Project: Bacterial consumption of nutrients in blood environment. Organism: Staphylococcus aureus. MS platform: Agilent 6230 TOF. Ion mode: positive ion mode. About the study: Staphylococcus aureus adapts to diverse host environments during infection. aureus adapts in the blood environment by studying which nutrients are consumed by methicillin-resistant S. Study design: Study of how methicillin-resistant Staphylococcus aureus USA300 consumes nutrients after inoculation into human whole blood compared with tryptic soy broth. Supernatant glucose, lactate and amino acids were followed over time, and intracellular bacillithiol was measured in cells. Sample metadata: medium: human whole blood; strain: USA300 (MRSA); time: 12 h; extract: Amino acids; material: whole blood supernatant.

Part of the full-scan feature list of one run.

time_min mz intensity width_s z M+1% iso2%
3.82 319.233 1.2e4 7 - - -
3.82 182.123 8.4e3 64 - - -
3.82 452.382 7.8e3 7 - - -
3.82 427.248 6.8e3 10 - - -
3.84 87.055 2.6e4 75 - - -
3.84 283.056 2.4e4 13 - - -
3.84 749.297 1.3e4 284 - - -
3.84 374.257 1.2e4 7 - - -
3.84 587.550 1.1e4 67 - - -
3.84 199.178 9.7e3 16 - - -
3.84 449.195 8.2e3 7 - - -
3.84 575.483 8.0e3 59 - - -
3.84 230.178 6.9e3 39 - - -
3.86 308.110 1.8e4 16 - - -
3.86 330.210 1.4e4 40 - - -
3.86 325.128 1.1e4 9 - - -
3.86 369.268 9.9e3 12 - - -
3.86 296.143 9.2e3 37 - - -
3.86 441.108 8.0e3 10 - - -
3.86 561.398 6.9e3 144 - - -
3.86 415.302 6.9e3 10 - - -
3.86 635.347 6.8e3 5 - - -
3.86 151.127 6.7e3 21 - - -
3.87 172.189 2.1e4 161 - - -
3.87 647.120 1.8e4 14 - - -
3.87 620.410 1.4e4 12 1 44 -
3.87 235.145 1.1e4 100 - - -
3.87 136.124 1.0e4 27 - - -
3.87 452.387 8.4e3 8 - - -
3.87 264.195 6.9e3 44 - - -
3.89 522.207 2.5e4 14 1 31 -
3.89 473.348 1.4e4 204 - - -
3.89 543.144 8.4e3 6 - - -
3.89 210.117 7.9e3 43 - - -
3.89 365.179 7.6e3 20 - - -
3.89 398.330 7.1e3 42 - - -
3.91 570.459 1.7e4 196 1 37 -
3.91 341.265 1.1e4 87 - - -
3.91 539.369 9.0e3 38 - - -
3.92 541.242 1.3e4 160 - - -
3.92 99.091 1.3e4 108 - - -
3.92 422.311 8.7e3 15 - - -
3.92 250.100 7.4e3 12 - - -
3.92 386.179 7.3e3 22 - - -
3.94 69.045 2.0e4 107 - - -
3.94 400.135 8.4e3 34 - - -
3.94 352.188 7.5e3 62 - - -
3.94 325.133 7.0e3 7 - - -
3.94 1001.372 6.9e3 208 - - -
3.96 350.329 2.6e4 193 - - -
3.96 825.569 1.1e4 13 1 55 -
3.96 165.109 1.1e4 26 - - -
3.96 481.274 8.8e3 15 - - -
3.96 551.358 7.9e3 157 - - -
3.97 186.059 1.8e4 146 - - -
3.97 356.294 8.7e3 7 - - -
3.99 125.074 8.4e3 14 - - -
3.99 227.173 6.7e3 14 - - -
4.01 385.299 1.9e4 90 - - -
4.01 520.344 1.3e4 139 - - -
4.01 525.289 8.5e3 12 - - -
4.01 279.162 8.0e3 17 - - -
4.01 169.097 7.9e3 24 - - -
4.02 588.475 2.0e4 52 - - -
4.02 369.296 8.3e3 8 - - -
4.04 239.228 3.9e4 70 - - -
4.04 147.096 3.1e4 31 - - -
4.06 472.343 1.0e4 138 - - -
4.06 466.337 9.0e3 34 - - -
4.06 330.214 8.3e3 30 - - -
4.06 965.473 7.4e3 218 - - -
4.07 263.161 1.0e4 6 - - -
4.07 580.322 1.0e4 193 - - -
4.07 542.224 8.6e3 38 - - -
4.07 600.472 7.2e3 161 - - -
4.07 755.544 7.0e3 6 - - -
4.09 185.160 1.6e4 61 - - -
4.09 903.532 1.3e4 33 - - -
4.09 263.152 1.2e4 14 - - -
4.09 594.135 1.2e4 33 - - -
4.09 441.255 7.3e3 33 - - -
4.11 183.164 4.0e4 83 - - -
4.11 572.153 2.5e4 32 1 27 -
4.11 924.508 1.4e4 34 - - -
4.11 241.225 1.4e4 71 - - -
4.11 540.215 1.4e4 87 - - -
4.11 182.116 1.2e4 18 - - -
4.11 1008.494 7.8e3 215 - - -
4.11 638.658 7.7e3 99 - - -
4.11 539.358 7.1e3 30 - - -
4.12 295.290 1.6e4 49 - - -
4.12 450.339 9.1e3 31 - - -
4.12 296.149 7.9e3 16 - - -
4.12 149.127 7.4e3 15 - - -
4.14 736.543 3.1e4 137 1 55 -
4.14 902.527 2.3e4 33 - - -
4.14 610.627 2.3e4 99 1 45 -
4.14 401.345 1.7e4 70 - - -
4.14 457.436 1.1e4 123 - - -
4.14 165.105 1.1e4 15 - - -
4.14 484.156 6.9e3 65 - - -
4.16 151.091 2.3e4 27 - - -
4.16 533.400 1.9e4 141 - - -
4.16 394.249 1.4e4 176 - - -
4.16 926.522 1.2e4 42 - - -
4.16 925.506 9.2e3 31 - - -
4.16 483.407 7.9e3 124 - - -
4.16 1045.400 7.7e3 203 - - -
4.17 354.229 2.3e4 199 - - -
4.17 458.376 1.0e4 9 - - -
4.17 369.262 9.9e3 8 - - -
4.17 96.044 9.8e3 10 - - -
4.17 371.277 8.5e3 12 - - -
4.17 423.234 8.5e3 134 - - -
4.17 439.385 8.1e3 115 - - -
4.17 300.276 7.6e3 54 - - -
4.19 133.134 2.1e4 23 - - -
4.21 620.406 1.5e4 10 1 45 -
4.21 614.488 1.5e4 200 - - -
4.21 393.251 1.4e4 12 - - -
4.21 524.378 7.4e3 18 - - -
4.21 314.221 6.8e3 8 - - -
4.22 369.247 1.1e4 12 - - -
4.22 399.192 1.0e4 18 - - -
4.22 258.117 8.5e3 22 - - -
4.22 452.383 7.8e3 23 - - -
4.22 369.293 7.4e3 12 - - -
4.22 586.278 6.9e3 124 - - -
4.24 828.552 4.0e4 32 1 54 -
4.24 844.529 1.4e4 30 1 60 -
4.24 372.306 8.8e3 49 - - -
4.24 208.124 7.9e3 10 - - -
4.26 526.434 2.8e4 181 1 40 -
4.26 846.543 1.3e4 32 - - -
4.26 349.170 1.1e4 6 - - -
4.26 658.511 1.0e4 197 - - -
4.26 188.077 8.2e3 35 - - -
4.27 206.097 3.0e4 28 - - -
4.27 702.533 8.1e3 76 - - -
4.27 190.071 7.7e3 10 - - -
4.27 212.151 7.7e3 92 - - -
4.29 149.051 2.1e4 24 - - -
4.29 150.042 1.5e4 15 - - -
4.31 830.566 3.9e4 37 1 48 -
4.31 792.591 3.1e4 46 - - -
4.31 802.538 1.9e4 28 1 63 -
4.31 636.425 8.5e3 47 - - -
4.32 522.208 1.6e4 14 1 32 -
4.32 756.407 1.1e4 52 1 50 -
4.32 836.601 8.5e3 46 - - -
4.34 766.572 4.1e4 34 1 53 -
4.34 793.584 2.1e4 51 - - -
4.35 754.539 1.7e4 17 1 47 -
4.35 660.329 7.7e3 32 - - -
4.37 245.102 1.8e4 9 - - -
4.37 318.193 1.1e4 7 - - -
4.37 413.304 8.9e3 10 - - -
4.37 1129.495 8.0e3 376 - - -
4.37 525.288 7.7e3 9 - - -
4.37 308.111 7.1e3 6 - - -
4.37 1048.636 6.9e3 5 - - -
4.39 267.083 2.8e4 7 - - -
4.39 862.519 9.6e3 31 1 64 -
4.39 1024.634 6.7e3 6 - - -
4.40 841.611 1.1e4 27 - - -
4.42 712.392 1.1e4 412 - - -
4.42 844.523 7.2e3 6 - - -
4.42 800.432 7.1e3 27 - - -
4.44 822.542 2.8e4 37 1 48 -
4.44 133.094 2.7e4 6 - - -
4.44 793.055 1.1e4 24 - - -
4.44 779.536 1.1e4 32 - - -
4.44 864.527 1.0e4 40 - - -
4.44 819.590 6.7e3 22 - - -
4.45 673.304 3.4e4 35 1 39 20
4.45 816.596 1.4e4 44 - - -
4.45 204.129 9.0e3 55 - - -
4.45 806.062 7.5e3 20 - - -
4.45 839.500 7.1e3 7 - - -
4.45 842.608 6.7e3 28 - - -
4.47 782.063 1.2e4 30 - - -
4.49 768.587 3.7e4 38 1 64 -
4.49 778.539 1.8e4 31 - - -
4.49 794.062 1.2e4 28 - - -
4.49 904.540 1.1e4 36 - - -
4.49 271.099 8.6e3 17 - - -
4.49 422.314 7.1e3 19 - - -
4.50 147.073 2.3e4 5 - - -
4.52 393.252 1.7e4 9 - - -
4.52 588.461 9.6e3 21 - - -
4.52 175.058 8.7e3 4 - - -
4.54 134.029 2.7e4 20 - - -
4.54 730.539 2.1e4 27 1 50 -
4.54 752.521 9.3e3 29 - - -
4.54 263.159 9.1e3 6 - - -
4.54 470.370 9.0e3 43 - - -
4.54 795.071 7.6e3 25 - - -
4.54 452.392 7.0e3 29 - - -
4.55 878.527 2.7e4 37 1 52 -
4.55 900.510 1.5e4 37 1 54 -
4.55 742.574 1.4e4 39 1 53 103
4.55 131.962 7.6e3 58 - - -
4.55 843.626 7.4e3 24 - - -
4.55 319.237 7.4e3 16 - - -
4.57 120.095 2.8e4 8 - - -
4.59 272.260 1.8e4 16 - - -
4.59 770.064 1.0e4 22 - - -
4.59 1172.518 7.6e3 215 - - -
4.60 732.554 2.0e4 37 1 52 -
4.60 790.576 1.6e4 72 1 53 -
4.60 99.000 1.1e4 48 - - -
4.60 880.535 8.0e3 40 - - -
4.60 866.538 7.6e3 28 - - -
4.62 764.555 7.9e3 64 - - -
4.64 146.981 2.1e4 162 - - -
4.64 838.513 1.8e4 31 1 54 60
4.64 781.054 1.7e4 7 - - -
4.64 818.604 1.4e4 52 - - -
4.64 169.093 9.6e3 91 - - -
4.64 158.965 7.3e3 46 - - -
4.64 539.374 7.1e3 7 - - -
4.65 817.615 2.7e4 32 - - -
4.65 190.050 1.3e4 18 - - -
4.65 865.533 9.8e3 44 - - -
4.67 679.309 1.2e4 33 - - -
4.67 314.221 9.9e3 33 - - -
4.67 413.308 9.9e3 20 - - -
4.69 147.103 2.5e4 17 - - -
4.69 527.166 1.3e4 11 - - -
4.69 165.104 1.1e4 42 - - -
4.69 397.228 9.5e3 26 - - -
4.70 147.072 2.4e4 17 - - -
4.70 175.057 9.7e3 4 - - -
4.70 540.434 6.9e3 13 - - -
4.72 341.052 1.8e4 14 - - -
4.72 92.071 1.4e4 163 - - -
4.72 369.260 1.0e4 9 - - -
4.72 279.191 6.8e3 10 - - -
4.72 363.032 6.7e3 9 - - -
4.74 268.109 2.1e4 12 - - -
4.74 269.113 1.5e4 15 - - -
4.74 565.367 7.9e3 43 - - -
4.75 168.121 1.7e4 98 - - -
4.75 196.097 8.1e3 9 - - -
4.75 614.141 7.0e3 11 - - -
4.75 336.196 7.0e3 27 - - -
4.75 400.137 6.9e3 29 - - -
4.77 151.090 9.6e3 15 - - -
4.77 466.345 8.4e3 17 - - -
4.77 564.356 7.9e3 33 - - -
4.77 80.948 7.7e3 85 - - -
4.77 218.153 7.2e3 13 - - -
4.77 952.392 7.1e3 216 - - -
4.79 108.079 1.2e4 101 - - -
4.79 80.047 9.6e3 7 - - -
4.80 82.034 3.6e4 106 - - -
4.80 313.056 3.1e4 13 - - -
4.80 111.064 2.2e4 121 - - -
4.80 215.129 1.7e4 110 - - -
4.80 210.115 1.5e4 27 - - -
4.80 173.032 1.3e4 58 - - -
4.80 335.038 9.2e3 10 - - -
4.80 272.252 8.9e3 13 - - -
4.80 931.597 7.4e3 10 - - -
4.80 311.165 7.0e3 19 - - -
4.82 110.060 1.1e4 342 - - -
4.82 413.312 1.1e4 4 - - -
4.82 490.226 1.1e4 44 - - -
4.84 269.030 1.7e4 12 - - -
4.84 1118.469 1.5e4 10 1 55 -
4.84 408.313 1.1e4 19 - - -
4.84 218.076 1.1e4 7 - - -
4.84 1096.495 9.7e3 8 1 61 -
4.84 141.090 9.6e3 99 - - -
4.85 197.120 2.9e4 97 - - -
4.85 440.231 2.2e4 22 - - -
4.85 605.146 1.3e4 20 - - -
4.85 474.111 7.4e3 138 - - -
4.87 190.020 4.1e4 7 - - -
4.87 215.068 3.0e4 13 - - -
4.87 90.091 1.6e4 153 - - -
4.87 232.086 1.5e4 11 - - -
4.87 539.388 1.1e4 31 - - -
4.87 399.249 1.0e4 10 - - -
4.87 270.318 6.7e3 7 - - -
4.89 299.045 1.7e4 8 - - -
4.89 132.002 1.4e4 47 - - -
4.89 293.168 8.1e3 7 - - -
4.89 193.096 7.7e3 12 - - -
4.89 325.097 7.4e3 6 - - -
4.90 559.520 3.0e4 123 1 45 -
4.90 178.127 2.4e4 138 - - -
4.90 155.055 1.8e4 115 - - -
4.90 136.126 1.1e4 72 - - -
4.90 360.981 9.7e3 180 - - -
4.92 428.375 2.4e4 13 - - -
4.92 81.988 1.5e4 111 - - -
4.92 344.230 1.1e4 8 - - -
4.92 250.181 9.8e3 106 - - -
4.92 441.240 8.6e3 12 - - -
4.94 448.345 3.3e4 13 1 35 -
4.94 78.091 3.2e4 136 - - -
4.94 225.138 1.8e4 23 - - -
4.94 450.356 1.3e4 16 - - -
4.94 507.225 9.7e3 162 - - -
4.94 125.064 9.3e3 20 - - -
4.94 997.419 9.1e3 1010 - - -
4.94 408.366 9.1e3 19 - - -
4.94 421.240 8.8e3 128 - - -
4.94 722.504 8.2e3 170 - - -
4.94 478.322 7.8e3 10 - - -
4.94 356.291 7.7e3 19 - - -
4.94 882.364 7.3e3 14 - - -
4.94 505.201 7.3e3 15 - - -
4.94 377.193 7.1e3 22 - - -
4.94 824.307 6.9e3 85 - - -
4.94 198.118 6.9e3 13 - - -
4.95 376.181 1.3e4 9 - - -
4.95 450.362 1.2e4 7 - - -
4.95 399.192 1.0e4 38 - - -
4.95 161.034 8.6e3 17 - - -
4.95 103.129 8.6e3 58 - - -
4.95 702.525 7.1e3 15 - - -
4.97 65.019 3.9e4 98 - - -
4.97 473.107 3.1e4 198 - - -
4.97 212.144 1.7e4 22 - - -
4.97 368.429 1.5e4 14 - - -
4.97 472.113 1.2e4 199 - - -
4.97 521.180 1.2e4 12 - - -
4.97 413.306 9.8e3 6 - - -
4.99 406.334 2.8e4 107 1 28 -
4.99 108.042 1.6e4 103 - - -
4.99 411.052 1.2e4 25 - - -
4.99 881.346 1.1e4 8 - - -
4.99 344.235 9.9e3 14 - - -
4.99 339.202 7.8e3 8 - - -
5.00 823.302 1.5e4 96 - - -
5.00 300.290 1.0e4 9 - - -
5.00 255.104 9.7e3 7 - - -
5.00 229.144 8.6e3 17 - - -
5.00 136.070 7.4e3 24 - - -
5.00 452.371 7.0e3 9 - - -
5.00 149.019 6.7e3 29 - - -
5.02 221.099 2.7e4 14 - - -
5.02 283.047 1.4e4 11 - - -
5.02 142.099 1.3e4 43 - - -
5.02 463.213 1.0e4 11 - - -
5.02 398.331 8.2e3 8 - - -
5.02 430.165 8.0e3 33 - - -
5.02 405.116 7.9e3 21 - - -
5.02 318.235 7.0e3 10 - - -
5.04 450.257 1.0e4 10 - - -
5.04 394.257 1.0e4 6 - - -
5.04 237.097 9.2e3 16 - - -
5.04 293.175 8.5e3 18 - - -
5.04 279.155 7.1e3 9 - - -
5.05 489.214 3.8e4 200 - - -
5.05 435.206 1.7e4 198 - - -
5.05 104.106 1.4e4 46 - - -
5.05 372.311 1.2e4 4 - - -
5.05 881.359 1.1e4 14 - - -
5.05 402.352 1.0e4 11 - - -
5.05 344.232 9.5e3 9 - - -
5.05 408.366 9.3e3 17 - - -
5.05 260.167 7.9e3 40 - - -
5.05 421.246 7.5e3 17 - - -
5.05 416.306 7.4e3 21 - - -
5.05 280.187 7.3e3 6 - - -
5.07 328.145 4.1e4 25 - - -
5.07 261.137 2.8e4 148 - - -
5.07 311.134 1.9e4 7 - - -
5.07 314.227 9.2e3 25 - - -
5.07 389.139 8.4e3 20 - - -
5.09 553.374 3.3e4 39 1 41 22
5.09 302.308 1.5e4 14 - - -
5.09 272.256 1.2e4 9 - - -
5.09 458.376 9.7e3 29 - - -
5.09 318.178 8.8e3 9 - - -
5.09 344.146 8.8e3 14 - - -
5.09 497.258 8.6e3 85 - - -
5.09 749.554 7.7e3 10 - - -
5.09 819.621 7.4e3 47 - - -
5.10 188.126 3.2e4 18 - - -
5.10 408.312 1.1e4 12 - - -
5.10 329.288 7.4e3 10 - - -
5.10 586.279 6.7e3 16 - - -
5.12 287.074 2.8e4 10 - - -
5.12 350.133 1.7e4 12 - - -
5.12 527.164 1.5e4 12 - - -
5.12 367.158 1.1e4 8 - - -
5.12 849.559 9.1e3 57 - - -
5.12 309.053 8.9e3 9 - - -
5.12 450.264 8.5e3 7 - - -
5.12 210.053 7.4e3 12 - - -
5.12 590.426 7.2e3 48 - - -
5.12 237.104 7.2e3 4 - - -
5.12 341.252 6.8e3 11 - - -
5.14 834.598 2.3e4 76 1 47 -
5.14 214.255 1.8e4 15 - - -
5.14 264.154 1.5e4 9 - - -
